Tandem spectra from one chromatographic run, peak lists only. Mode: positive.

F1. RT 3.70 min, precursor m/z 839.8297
* 87.0463 | 24
* 89.0622 | 62
* 133.0858 | 100
* 177.1108 | 54
* 219.1247 | 15
* 221.1351 | 15
* 239.1460 | 12
* 283.1710 | 15
* 309.1919 | 18
* 327.1980 | 25
* 349.1792 | 20
* 371.2300 | 29
* 393.2106 | 11
* 415.2526 | 16
* 416.2596 | 11
* 437.2295 | 14
* 459.2697 | 14
* 460.2885 | 15
* 481.2641 | 16
* 504.3205 | 10
* 526.3000 | 11
* 547.3299 | 11
* 569.3107 | 17
* 622.0417 | 11
* 713.3949 | 9
* 837.8066 | 13
* 838.1057 | 8
* 838.1497 | 13

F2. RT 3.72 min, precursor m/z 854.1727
* 87.0457 | 12
* 89.0612 | 100
* 107.0693 | 13
* 133.0849 | 66
* 177.0843 | 16
* 177.1098 | 33
* 221.1382 | 27
* 263.1283 | 11
* 283.1745 | 18
* 309.1917 | 13
* 327.1962 | 14
* 381.2271 | 18
* 415.2809 | 14
* 416.2453 | 11
* 459.2796 | 13
* 460.2745 | 13
* 481.2610 | 28
* 482.2616 | 16
* 525.2847 | 12
* 569.2366 | 11
* 588.2347 | 11
* 751.3702 | 15
* 832.1126 | 15
* 850.0806 | 17
* 851.1594 | 17
* 851.4660 | 19
* 852.1702 | 23
* 852.4827 | 25

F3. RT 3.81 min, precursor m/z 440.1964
* 83.0883 | 8
* 130.0463 | 12
* 145.0311 | 15
* 149.0584 | 9
* 177.0532 | 100
* 201.0575 | 10
* 214.9433 | 9
* 215.1308 | 9
* 235.0719 | 12
* 235.9872 | 9
* 254.1761 | 8
* 259.9154 | 18
* 265.1551 | 9
* 279.0732 | 9
* 323.0980 | 24
* 327.1185 | 9
* 329.2076 | 9
* 337.8934 | 9
* 373.2420 | 13
* 379.9596 | 14
* 380.7351 | 13
* 387.9468 | 11
* 407.9822 | 13
* 419.0666 | 11
* 426.9513 | 13
* 432.1768 | 9
* 436.2489 | 11
* 440.1900 | 13

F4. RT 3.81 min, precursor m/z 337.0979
* 116.0528 | 83
* 119.0645 | 50
* 191.0187 | 83
* 206.1302 | 69
* 213.9659 | 50
* 223.0584 | 44
* 229.1373 | 61
* 233.0336 | 56
* 237.1425 | 44
* 246.0974 | 53
* 251.8925 | 97
* 253.9607 | 72
* 257.2000 | 83
* 288.0411 | 69
* 296.1468 | 53
* 307.0768 | 58
* 307.9665 | 75
* 312.9141 | 100
* 313.1924 | 56
* 316.9926 | 50
* 317.0558 | 64

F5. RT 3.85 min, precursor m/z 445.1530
* 104.1049 | 4
* 126.0933 | 4
* 170.1095 | 5
* 196.1227 | 4
* 228.0769 | 5
* 243.0976 | 6
* 251.0725 | 5
* 252.0519 | 4
* 255.0611 | 5
* 267.0600 | 8
* 309.1416 | 5
* 313.1992 | 4
* 321.0703 | 6
* 337.7635 | 4
* 364.1196 | 4
* 373.0001 | 4
* 388.9958 | 5
* 400.0950 | 5
* 406.2427 | 5
* 410.3725 | 4
* 411.1240 | 6
* 419.1152 | 7
* 422.0399 | 4
* 426.7683 | 4
* 428.1306 | 100
* 429.1385 | 15
* 430.1341 | 6
* 441.9954 | 4

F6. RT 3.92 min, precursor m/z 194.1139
* 82.0226 | 10
* 108.9997 | 7
* 124.9890 | 8
* 135.0478 | 24
* 139.9993 | 10
* 148.9989 | 8
* 149.0126 | 8
* 154.9429 | 6
* 164.0258 | 8
* 169.9982 | 8
* 173.9486 | 10
* 174.9823 | 11
* 191.0078 | 10
* 194.1151 | 100

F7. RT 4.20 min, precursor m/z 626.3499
* 161.1320 | 4
* 182.9717 | 4
* 201.1633 | 5
* 245.9380 | 6
* 246.9187 | 4
* 248.9194 | 5
* 253.1965 | 5
* 270.9220 | 5
* 287.9480 | 5
* 289.9418 | 4
* 381.3198 | 9
* 393.9853 | 4
* 394.9722 | 8
* 399.3262 | 14
* 400.3350 | 5
* 414.3049 | 14
* 414.9798 | 7
* 417.3316 | 12
* 428.9523 | 4
* 432.3094 | 5
* 433.3058 | 6
* 540.0057 | 4
* 541.0082 | 10
* 558.0157 | 6
* 618.1284 | 4
* 622.0299 | 5
* 623.0336 | 100
* 624.0384 | 19

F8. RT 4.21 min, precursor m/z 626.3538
* 145.1002 | 4
* 161.1314 | 4
* 175.1447 | 5
* 203.9873 | 3
* 227.1753 | 4
* 229.9195 | 4
* 243.9395 | 3
* 246.9258 | 4
* 249.8874 | 4
* 255.2056 | 5
* 291.9348 | 5
* 293.9262 | 4
* 381.3133 | 12
* 382.3106 | 5
* 399.3262 | 12
* 414.2898 | 5
* 417.3331 | 6
* 432.3096 | 10
* 453.3651 | 4
* 468.2152 | 4
* 540.0069 | 6
* 541.0098 | 8
* 559.0162 | 4
* 622.0283 | 4
* 622.8650 | 4
* 622.9266 | 4
* 623.0302 | 100
* 624.0322 | 32

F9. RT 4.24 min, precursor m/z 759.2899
* 135.0795 | 8
* 177.0500 | 8
* 188.1070 | 9
* 197.1051 | 7
* 209.1073 | 7
* 225.1039 | 11
* 237.0971 | 13
* 238.1021 | 10
* 253.1332 | 7
* 271.1115 | 7
* 292.8994 | 8
* 297.1168 | 46
* 298.1245 | 16
* 299.1360 | 27
* 300.1408 | 9
* 420.0814 | 10
* 436.5122 | 7
* 473.1394 | 10
* 476.1948 | 9
* 505.1717 | 8
* 525.6378 | 8
* 565.2332 | 8
* 583.2556 | 100
* 584.2574 | 25
* 585.2360 | 8
* 627.0417 | 8
* 757.3450 | 7
* 759.2955 | 87

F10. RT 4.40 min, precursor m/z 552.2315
* 80.0601 | 15
* 87.0404 | 10
* 111.0736 | 11
* 361.0616 | 9
* 395.2282 | 17
* 396.2378 | 9
* 413.2314 | 47
* 414.2386 | 19
* 415.2397 | 19
* 428.2664 | 11
* 431.2491 | 14
* 434.3899 | 10
* 469.7077 | 9
* 475.2928 | 10
* 486.5333 | 10
* 491.3102 | 11
* 493.1945 | 27
* 494.1869 | 10
* 504.0052 | 10
* 505.0756 | 11
* 507.3078 | 9
* 511.1985 | 30
* 512.2045 | 13
* 515.7777 | 10
* 529.2134 | 100
* 530.1955 | 11
* 530.2277 | 13
* 531.2014 | 10

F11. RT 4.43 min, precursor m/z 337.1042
* 141.9144 | 3
* 154.0647 | 5
* 201.1593 | 4
* 203.0250 | 5
* 211.1373 | 5
* 213.9696 | 4
* 214.0939 | 5
* 216.9936 | 4
* 222.0055 | 4
* 224.1287 | 4
* 252.7584 | 4
* 255.0397 | 5
* 274.2237 | 6
* 276.0628 | 6
* 277.1345 | 4
* 294.0060 | 3
* 294.1146 | 10
* 304.1633 | 4
* 311.1025 | 7
* 314.0271 | 5
* 314.0968 | 5
* 316.9633 | 6
* 317.0294 | 5
* 325.6552 | 4
* 331.2101 | 14
* 332.2101 | 4
* 334.0756 | 4
* 337.1023 | 100

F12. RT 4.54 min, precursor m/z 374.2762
* 119.0870 | 5
* 131.0836 | 4
* 133.0989 | 4
* 145.1017 | 6
* 147.1158 | 4
* 157.1004 | 3
* 159.1157 | 8
* 171.1159 | 4
* 173.1299 | 4
* 185.1287 | 3
* 199.1481 | 5
* 211.1466 | 4
* 213.1614 | 8
* 227.1424 | 3
* 227.1779 | 4
* 239.1784 | 10
* 241.1900 | 3
* 245.1500 | 8
* 246.1586 | 3
* 247.1706 | 5
* 254.2037 | 3
* 255.2043 | 3
* 273.1801 | 3
* 337.2458 | 3
* 355.2606 | 100
* 356.2660 | 27
* 357.2683 | 4
* 374.2759 | 10

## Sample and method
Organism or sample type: Homo sapiens
Instrument: impact
Sample: method: C18 reverse phase, ESI positive, Maxis Impact HD; material: feces; clinical group: healthy; extract: ethanol-water (9:1); time: day 6
Study: Malawi Legume Study
Tags: Stool, metabolomics
